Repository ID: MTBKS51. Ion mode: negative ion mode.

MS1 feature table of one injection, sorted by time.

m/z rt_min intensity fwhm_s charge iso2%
358.025 3.22 2.6e1 5 - -
401.037 3.22 1.6e1 4 - -
178.985 3.22 5.1e0 4 - -
483.907 3.22 5.1e0 3 - -
359.017 3.22 4.1e0 4 - -
565.037 3.23 4.2e1 3 - -
191.030 3.23 2.5e1 4 - -
163.038 3.23 2.0e1 3 - -
161.048 3.23 8.2e0 5 - -
179.039 3.24 2.0e1 4 - -
101.944 3.24 3.0e0 3 - -
193.051 3.26 4.4e1 3 - -
117.929 3.26 7.1e0 10 - -
145.932 3.28 1.1e1 4 - -
118.996 3.29 6.1e0 2 - -
352.871 3.30 8.1e0 3 - -
103.922 3.31 1.3e1 9 - -
173.875 3.31 1.0e1 6 - -
146.939 3.31 1.3e1 6 - -
102.949 3.33 1.8e1 4 - -
285.070 3.34 2.2e1 3 - -
534.074 3.37 2.8e1 2 - -
358.035 3.38 2.4e1 7 - -
115.919 3.40 1.7e1 5 - -
662.930 3.40 7.1e0 6 - -
345.919 3.41 4.4e1 5 - -
517.987 3.41 3.5e1 5 - -
609.115 3.41 3.1e1 2 - -
966.124 3.41 3.1e1 4 - -
703.077 3.41 2.3e1 3 - -
1046.013 3.41 2.3e1 5 - -
115.921 3.41 1.5e1 7 - -
210.895 3.41 8.9e0 4 - -
152.894 3.42 3.1e1 5 - -
489.030 3.42 2.0e1 4 - -
654.180 3.42 9.1e0 5 - -
548.964 3.42 1.8e1 4 - -
285.059 3.43 2.9e1 3 - -
225.066 3.43 1.6e1 3 - -
453.054 3.44 4.2e1 3 - -
305.968 3.44 1.1e1 4 - -
183.019 3.45 1.1e1 7 - -
769.214 3.46 3.2e1 4 - -
295.084 3.48 2.5e1 3 - -
102.952 3.48 1.8e1 6 - -
267.091 3.49 3.8e1 2 - -
251.092 3.49 2.0e1 4 - -
277.078 3.50 3.3e1 4 - -
137.012 3.51 4.4e1 4 - -
206.975 3.51 8.1e0 3 - -
162.897 3.51 6.1e0 5 - -
260.967 3.51 5.1e0 4 - -
132.870 3.52 3.0e0 4 - -
429.141 3.53 2.4e1 5 - -
531.056 3.53 1.9e1 4 - -
117.937 3.53 7.1e0 8 - -
503.979 3.53 3.0e0 5 - -
493.110 3.54 4.3e1 5 - -
183.015 3.55 1.3e1 7 - -
161.900 3.55 6.1e0 5 - -
611.143 3.56 1.2e1 4 - -
232.040 3.56 5.1e0 4 - -
648.205 3.57 3.1e1 3 - -
135.046 3.57 1.4e1 5 - -
511.073 3.57 4.1e0 5 - -
817.230 3.58 1.1e1 5 - -
565.037 3.58 5.1e0 6 - -
523.078 3.59 2.3e1 3 - -
134.985 3.59 9.1e0 4 - -
496.062 3.59 2.5e1 3 - -
358.028 3.59 1.7e1 4 - -
593.134 3.62 8.1e0 3 - -
118.988 3.63 8.1e0 4 - -
755.225 3.64 1.6e1 2 - -
173.873 3.64 1.0e1 10 - -
547.159 3.64 7.1e0 5 - -
1133.266 3.64 1.4e1 5 - -
103.921 3.65 1.2e1 13 - -
401.113 3.65 6.9e0 4 - -
463.044 3.65 5.7e0 2 - -
100.930 3.65 5.1e0 7 - -
102.949 3.66 2.7e1 22 - -
115.924 3.66 8.3e0 6 - -
523.118 3.68 6.1e0 4 - -
484.036 3.69 3.4e1 3 - -
581.182 3.69 3.3e1 4 - -
737.168 3.69 2.8e1 3 - -
248.067 3.69 2.2e1 7 - -
530.042 3.70 3.7e1 4 - -
137.009 3.70 4.0e1 21 - -
531.047 3.70 2.1e1 4 - -
306.081 3.70 1.2e1 5 - -
351.122 3.71 4.2e1 3 - -
229.019 3.71 6.1e0 4 - -
464.097 3.72 1.0e1 4 - -
451.056 3.73 1.2e1 7 - -
494.102 3.73 1.0e1 2 - -
858.159 3.75 4.0e1 3 - -
593.156 3.75 3.9e1 3 - -
807.201 3.75 3.5e1 3 - -
554.038 3.75 2.2e1 5 - -
502.131 3.75 2.0e1 4 - -
1154.293 3.75 1.8e1 5 - -
663.165 3.75 7.1e0 4 - -
1480.443 3.75 1.5e1 3 - -
937.052 3.75 1.5e1 2 - -
161.044 3.76 2.3e1 3 - -
829.071 3.76 9.8e0 4 - -
473.115 3.78 1.7e1 4 - -
134.987 3.80 6.1e0 4 - -
358.028 3.81 1.9e1 4 - -
733.278 3.81 2.5e1 5 1 -
823.146 3.83 3.8e1 4 - -
1310.205 3.83 3.5e1 3 - -
237.076 3.83 3.1e1 5 - -
443.052 3.83 2.4e1 4 - -
969.071 3.83 2.3e1 3 - -
455.104 3.83 1.8e1 7 - -
1246.238 3.83 1.5e1 3 - -
648.000 3.83 1.5e1 4 - -
895.144 3.83 9.0e0 5 - -
400.099 3.84 4.3e1 4 - -
862.134 3.84 3.4e1 3 - -
856.159 3.84 3.3e1 3 - -
1264.203 3.84 2.1e1 3 - -
511.975 3.84 1.6e1 4 - -
974.066 3.84 1.2e1 4 - -
305.971 3.85 4.1e1 4 - -
401.114 3.85 3.4e1 3 - -
515.076 3.85 2.7e1 4 - -
1649.309 3.85 2.6e1 2 - -
113.025 3.85 2.4e1 3 - -
115.921 3.85 1.9e1 15 - -
161.047 3.85 1.6e1 4 - -
646.970 3.86 2.8e1 4 - -
474.100 3.86 2.0e1 3 - -
509.981 3.86 2.6e1 4 - -
183.016 3.86 1.8e1 15 - -
638.970 3.87 1.6e1 4 - -
521.178 3.88 2.9e1 2 - -
755.217 3.91 4.0e1 4 - -
953.127 3.92 2.2e1 4 - -
571.984 3.93 4.2e1 4 - -
1011.076 3.93 3.9e1 3 - -
547.027 3.93 3.4e1 3 - -
1001.265 3.93 2.2e1 4 - -
893.180 3.93 1.1e1 6 - -
891.180 3.94 2.0e1 3 - -
358.023 3.94 1.6e1 6 - -
565.045 3.95 1.2e1 5 - -
916.103 3.96 3.1e1 6 - -
208.040 3.97 2.0e1 3 - -
784.152 3.97 1.6e1 7 - -
447.056 3.98 2.8e1 3 - -
755.213 3.98 2.2e1 3 - -
476.007 3.98 2.1e1 4 - -
1255.349 3.99 3.5e1 5 - -
648.096 3.99 1.6e1 3 - -
146.938 3.99 7.1e0 3 - -
295.087 4.00 4.5e1 4 - -
779.209 4.00 2.0e1 3 - -
163.044 4.00 8.1e0 5 - -
358.027 4.01 2.1e1 2 - -
113.026 4.01 1.0e1 4 - -
799.179 4.01 9.1e0 3 - -
101.022 4.02 1.6e1 3 - -
697.189 4.03 1.9e1 2 - -
617.251 4.03 1.7e1 2 - -
487.138 4.03 2.8e1 4 - -
925.332 4.03 2.2e1 3 - -
992.357 4.03 1.5e1 4 - -
117.927 4.05 1.0e1 3 - -
381.084 4.06 3.3e1 4 - -
479.085 4.07 9.4e0 2 - -
621.151 4.07 7.1e0 4 - -
102.949 4.08 2.4e1 8 - -
206.975 4.08 1.6e1 5 - -
262.857 4.08 9.1e0 4 - -
520.185 4.08 2.4e1 4 - -
103.924 4.08 1.2e1 4 - -
295.092 4.10 1.1e1 3 - -
533.163 4.12 4.5e1 4 - -
683.261 4.12 1.8e1 6 - -
183.022 4.12 1.1e1 4 - -
149.061 4.12 3.0e0 3 - -
479.078 4.13 8.1e0 3 - -
223.059 4.14 3.0e1 4 - -
431.198 4.14 1.8e1 6 - -
1394.245 4.15 3.9e1 3 - -
674.621 4.15 3.2e1 4 1 -
879.189 4.15 1.9e1 3 - -
546.647 4.15 1.7e1 4 - -
162.987 4.15 1.2e1 8 - -
1395.267 4.16 4.4e1 4 - -
696.614 4.16 2.5e1 3 - -
433.215 4.16 2.4e1 5 - -
1345.363 4.16 1.8e1 5 - -
723.065 4.16 9.1e0 5 - -
1004.374 4.16 7.1e0 2 - -
646.122 4.16 6.9e0 5 - -
